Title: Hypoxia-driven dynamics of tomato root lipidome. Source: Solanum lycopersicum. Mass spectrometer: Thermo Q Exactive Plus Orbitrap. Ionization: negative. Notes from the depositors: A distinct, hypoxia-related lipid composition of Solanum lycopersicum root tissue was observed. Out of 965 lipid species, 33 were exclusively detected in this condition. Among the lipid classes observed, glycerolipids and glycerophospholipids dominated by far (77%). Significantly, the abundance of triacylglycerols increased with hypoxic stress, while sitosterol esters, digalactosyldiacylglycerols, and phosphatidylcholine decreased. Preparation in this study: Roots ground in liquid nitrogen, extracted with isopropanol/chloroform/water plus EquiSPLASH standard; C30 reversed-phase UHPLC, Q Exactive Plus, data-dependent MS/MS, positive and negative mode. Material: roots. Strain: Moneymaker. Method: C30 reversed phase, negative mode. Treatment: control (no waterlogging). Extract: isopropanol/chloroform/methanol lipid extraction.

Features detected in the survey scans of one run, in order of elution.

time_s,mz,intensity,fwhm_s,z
408,381.2802,8.0e5,16,1
408,114.9327,6.4e5,75,-
408,325.0589,6.2e5,70,-
408,255.2330,5.6e5,18,1
408,301.2386,3.5e5,16,1
408,610.3910,2.5e5,8,1
408,353.1640,2.5e5,18,-
408,248.9604,2.5e5,18,-
408,398.1617,1.8e5,18,-
408,514.1333,1.4e5,18,1
408,115.9154,1.3e5,22,-
408,144.9587,1.3e5,19,-
408,402.1618,1.3e5,18,-
408,523.3465,1.2e5,8,-
408,475.2789,1.2e5,25,-
408,371.1534,1.1e5,16,-
408,294.9503,1.0e5,18,-
408,511.3003,9.8e4,10,-
408,487.1729,9.2e4,16,-
408,280.8984,9.0e4,37,-
408,617.3794,8.5e4,10,-
408,116.8869,8.0e4,25,-
410,117.9178,6.3e5,56,-
410,159.0391,2.0e5,21,-
410,162.0246,1.7e5,17,-
410,112.9803,1.6e5,33,-
410,531.3488,1.2e5,6,-
410,630.2720,8.2e4,18,-
410,515.3303,8.0e4,14,-
411,113.0231,2.4e5,24,-
411,473.2843,8.0e4,17,-
414,133.9224,6.9e5,6,-
414,376.0508,1.5e5,16,-
418,669.3950,1.2e5,24,1
422,133.9224,8.5e5,21,-
422,100.9245,4.4e5,19,-
422,475.3277,8.6e4,22,-
424,577.3537,1.9e5,6,-
424,115.9150,1.4e5,8,-
424,655.1599,1.2e5,10,1
426,281.2488,6.3e5,18,1
426,596.3937,2.0e5,11,1
426,604.3851,1.3e5,19,-
426,379.1794,1.1e5,16,-
426,424.1774,8.7e4,19,-
426,563.5046,8.0e4,5,-
427,413.2635,7.9e5,18,1
427,715.3762,6.7e5,22,1
427,327.2543,3.3e5,18,1
427,333.2802,1.8e5,8,-
427,158.9674,1.5e5,29,-
427,701.3088,1.0e5,8,1
429,483.2658,1.3e5,13,1
429,459.2688,9.8e4,18,-
430,115.9234,1.3e5,65,-
434,561.3102,4.9e5,19,1
434,423.2479,3.4e5,18,1
434,437.3045,1.9e5,18,-
434,112.9802,1.5e5,27,-
437,670.4458,1.0e5,8,1
437,144.9281,8.0e4,14,-
440,508.3409,7.7e5,11,1
440,304.8988,8.1e4,27,-
443,433.3321,1.1e5,10,-
445,571.3367,2.7e5,8,1
445,507.2899,1.7e5,16,1
445,159.0408,1.2e5,35,-
445,144.9284,8.1e4,26,-
446,130.9278,4.3e5,61,-
446,382.1766,1.3e5,13,-
446,693.3888,1.0e5,14,1
448,100.9245,5.3e5,24,-
448,115.8785,1.6e5,22,-
448,473.2846,1.1e5,13,-
448,525.3797,9.2e4,21,1
448,116.8860,8.4e4,77,-
450,158.9109,1.2e5,32,-
450,113.0241,9.3e4,16,-
450,545.3275,7.9e4,6,-
451,133.9224,8.8e5,18,-
451,887.5886,9.3e4,11,-
451,112.9977,8.1e4,16,-
453,377.2733,2.9e5,10,1
453,513.2712,1.2e5,18,-
453,823.4727,1.0e5,10,-
453,593.2930,8.7e4,16,-
453,840.5396,8.1e4,26,-
456,117.9178,7.1e5,150,-
456,548.3466,5.7e5,14,-
456,118.9255,3.9e5,227,-
456,414.1718,3.7e5,18,-
456,309.2074,1.3e5,26,-
456,631.3792,8.8e4,21,-
458,114.9327,6.6e5,83,-
458,507.3116,5.3e5,16,1
458,130.9277,4.4e5,11,-
458,369.1739,4.1e5,16,1
458,403.3067,1.6e5,10,1
458,112.9805,1.6e5,37,-
458,457.2265,1.3e5,8,-
458,456.2190,1.2e5,10,-
458,162.0246,1.0e5,19,-
458,144.9164,8.9e4,38,-
458,116.9313,8.5e4,57,-
459,643.3914,1.1e5,18,1
459,144.9788,9.0e4,73,-
459,649.3683,8.4e4,18,-
461,163.0325,7.1e5,19,1
461,577.2200,2.2e5,14,1
461,549.3490,1.9e5,8,-
461,115.9599,1.5e5,35,-
461,163.0284,1.5e5,18,-
461,116.9678,7.9e4,73,-
464,501.3376,1.2e5,14,-
465,513.3798,1.4e5,27,1
467,603.3630,3.0e5,18,1
470,533.3059,1.8e5,18,1
470,647.2832,1.8e5,18,1
470,601.2934,1.4e5,10,1
470,605.4065,1.0e5,6,1
472,130.9278,3.4e5,16,-
472,561.3797,1.7e5,11,-
472,641.4275,1.6e5,11,1
472,642.3469,1.4e5,6,-
472,596.3575,8.4e4,5,-
473,447.2690,4.0e5,8,1
473,515.2560,3.9e5,10,1
473,561.2462,3.2e5,11,1
473,579.3482,1.5e5,13,1
473,482.3643,1.4e5,6,-
473,115.9150,1.1e5,8,-
473,264.1971,8.8e4,6,-
473,528.3699,8.3e4,8,-
473,655.3583,8.0e4,16,-
475,525.3159,5.0e5,14,1
475,159.0410,1.3e5,14,-
475,158.9834,8.4e4,48,-
477,133.9224,8.1e5,24,-
477,601.3838,1.5e5,16,1
477,365.2852,1.4e5,16,-
477,635.5779,9.9e4,6,-
477,116.9312,8.9e4,85,-
478,112.9461,1.4e5,11,-
478,158.9108,1.3e5,14,-
478,531.3483,1.3e5,10,-
478,115.8797,1.1e5,11,-
478,113.0244,9.5e4,8,-
480,112.9448,1.6e5,26,-
480,158.9088,1.3e5,24,-
480,505.3362,1.1e5,21,-
481,113.9876,5.7e5,40,-
481,112.9803,1.8e5,27,-
481,515.3315,1.6e5,14,1
481,158.9678,1.5e5,27,-
481,115.9153,1.3e5,21,-
481,692.4036,9.8e4,18,-
483,646.3982,1.7e5,18,-
483,158.9690,1.3e5,16,-
483,571.3372,8.9e4,10,-
485,363.2909,8.6e5,16,1
485,317.2851,5.2e5,14,1
485,427.2790,3.1e5,14,1
485,115.9237,1.3e5,48,-
486,149.9358,7.5e5,181,-
486,605.4063,3.7e5,18,1
489,610.4093,1.8e5,19,1
491,645.3947,4.0e5,19,-
491,130.9278,4.0e5,32,-
491,691.4004,2.1e5,19,-
491,627.4477,1.2e5,10,1
491,116.9237,8.4e4,37,-
493,805.3782,2.1e5,10,1
493,759.3881,1.1e5,13,1
496,655.4432,4.8e5,8,1
496,753.5036,1.3e5,42,-
496,115.9152,1.2e5,30,-
496,144.9159,8.1e4,11,-
497,643.4306,8.6e4,21,-
499,437.3426,8.9e4,18,-
501,491.3207,6.9e5,8,1
501,173.9254,2.3e5,72,-
501,707.4054,1.4e5,8,-
501,527.3954,8.5e4,18,-
502,639.4637,2.1e5,16,1
502,671.4105,1.3e5,19,1
502,842.5555,1.2e5,26,-
504,133.9224,7.7e5,13,-
504,717.4161,8.1e4,10,1
505,522.3566,5.4e5,19,1
505,112.9806,1.6e5,30,-
507,144.9790,8.3e4,53,-
509,734.4769,1.7e5,10,1
509,923.5061,1.4e5,8,1
509,144.9163,8.0e4,14,-
512,541.3473,2.2e5,16,1
512,485.3427,1.6e5,19,1
512,840.5396,8.9e4,18,-
515,711.4424,9.9e4,21,-
517,641.4639,2.3e5,18,1
517,327.2907,2.3e5,16,1
